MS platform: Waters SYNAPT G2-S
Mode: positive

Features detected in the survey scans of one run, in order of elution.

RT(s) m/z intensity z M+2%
255 135.117 4.2e4 - -
255 149.133 3.9e4 - -
255 372.237 2.8e4 - -
255 195.138 2.4e4 - -
255 263.127 1.4e4 - -
255 159.117 1.1e4 - -
255 217.122 8.6e3 - -
255 234.150 8.3e3 - -
255 151.112 8.3e3 - -
255 394.980 6.4e3 - -
255 245.117 6.2e3 - -
255 799.168 6.1e3 1 -
255 309.130 5.7e3 - -
259 255.065 9.7e5 - -
259 257.080 2.4e4 - -
259 297.166 1.2e4 - -
259 373.182 5.8e3 - -
263 210.110 3.1e4 - -
263 249.146 3.0e4 - -
263 449.176 2.8e4 - -
263 323.182 1.9e4 1 -
263 411.161 1.4e4 - -
263 267.120 1.3e4 - -
263 459.218 9.7e3 - -
263 137.097 6.5e3 - -
263 265.105 5.6e3 - -
263 165.091 5.6e3 - -
268 397.182 5.0e5 1 -
268 245.095 1.9e5 - -
268 291.156 1.8e4 - -
268 387.197 1.5e4 - -
268 419.166 1.5e4 - -
268 247.093 9.3e3 - -
268 277.141 7.4e3 - -
268 164.107 6.6e3 - -
268 409.146 6.5e3 - -
268 261.111 5.4e3 - -
272 265.142 1.7e4 - -
275 357.187 1.2e4 - -
275 371.166 9.9e3 - -
